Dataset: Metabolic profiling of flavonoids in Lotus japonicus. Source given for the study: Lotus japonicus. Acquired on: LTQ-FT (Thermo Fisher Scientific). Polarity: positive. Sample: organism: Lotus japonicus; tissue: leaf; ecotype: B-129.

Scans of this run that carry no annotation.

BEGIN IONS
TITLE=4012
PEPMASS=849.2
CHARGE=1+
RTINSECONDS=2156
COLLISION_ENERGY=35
398.9 1
417.1 21
418.1 5
703.1 100
704.1 37
705.1 7
792.3 1
818.1 1
829.6 1
829.8 1
830.1 1
830.4 3
831.0 1
END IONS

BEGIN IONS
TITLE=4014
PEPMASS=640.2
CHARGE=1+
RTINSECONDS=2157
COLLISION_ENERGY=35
261.1 13
279.0 23
345.1 8
362.9 33
454.9 12
472.8 7
473.0 8
522.9 9
603.9 8
604.8 100
605.8 21
622.1 9
622.8 18
623.1 17
END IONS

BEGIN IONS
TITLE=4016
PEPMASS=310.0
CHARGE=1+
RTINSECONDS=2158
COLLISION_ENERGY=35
176.8 8
201.9 10
203.9 23
209.1 7
244.0 39
245.0 21
245.9 71
246.9 21
266.9 8
267.9 53
268.9 8
280.9 19
281.9 100
282.9 12
END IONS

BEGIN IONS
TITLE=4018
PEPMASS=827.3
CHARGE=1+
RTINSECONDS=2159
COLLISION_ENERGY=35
287.0 100
433.0 93
449.0 2
594.8 3
649.2 7
650.0 1
650.2 2
650.4 1
651.1 1
680.9 3
681.1 2
781.2 1
808.2 1
808.5 1
END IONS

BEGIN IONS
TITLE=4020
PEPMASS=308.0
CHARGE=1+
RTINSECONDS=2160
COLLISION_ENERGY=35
174.9 13
201.9 35
202.9 5
207.9 9
209.0 7
222.9 4
237.9 5
243.9 90
244.9 28
265.8 66
266.9 7
279.9 100
281.0 10
290.0 6
END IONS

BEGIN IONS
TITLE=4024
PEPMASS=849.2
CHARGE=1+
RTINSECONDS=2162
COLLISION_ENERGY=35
417.1 25
418.1 3
703.1 100
704.1 33
705.1 6
END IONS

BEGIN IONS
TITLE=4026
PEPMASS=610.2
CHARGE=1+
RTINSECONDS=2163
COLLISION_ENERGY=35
195.1 15
236.0 7
362.9 8
365.1 15
367.9 7
368.2 9
397.2 100
398.1 32
436.1 11
436.3 11
448.2 96
449.1 28
574.8 42
577.2 22
END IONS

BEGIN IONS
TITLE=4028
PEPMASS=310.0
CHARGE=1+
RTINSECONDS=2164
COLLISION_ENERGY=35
176.9 7
201.9 13
203.9 23
209.0 8
244.0 34
245.0 22
246.0 68
246.9 20
266.9 9
267.9 58
268.9 9
280.9 17
281.9 100
282.8 11
END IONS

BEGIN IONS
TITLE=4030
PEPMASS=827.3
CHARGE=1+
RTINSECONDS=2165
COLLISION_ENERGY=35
287.0 100
432.9 94
449.0 2
595.0 2
649.1 6
651.3 2
680.7 3
680.9 4
681.2 3
747.7 2
781.0 4
781.3 6
807.0 3
809.1 3
END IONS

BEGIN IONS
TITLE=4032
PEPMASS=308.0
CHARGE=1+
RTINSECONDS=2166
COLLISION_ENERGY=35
174.9 11
201.9 35
208.0 12
209.0 12
237.9 4
243.9 88
245.0 22
246.0 3
265.8 64
266.8 7
280.0 100
280.9 11
281.1 8
290.0 5
END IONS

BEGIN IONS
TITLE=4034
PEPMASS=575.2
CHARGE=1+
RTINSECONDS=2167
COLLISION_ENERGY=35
213.0 9
230.9 5
327.0 5
345.0 65
362.9 100
443.0 3
527.7 4
556.0 3
556.2 3
556.6 5
557.0 10
557.3 5
561.8 3
563.2 3
END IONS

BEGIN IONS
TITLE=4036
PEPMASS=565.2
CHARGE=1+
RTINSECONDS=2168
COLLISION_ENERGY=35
287.0 29
288.0 3
401.0 1
418.9 17
420.0 3
433.0 100
434.0 9
435.0 1
531.8 1
532.1 1
534.6 1
537.3 1
546.1 3
546.9 1
END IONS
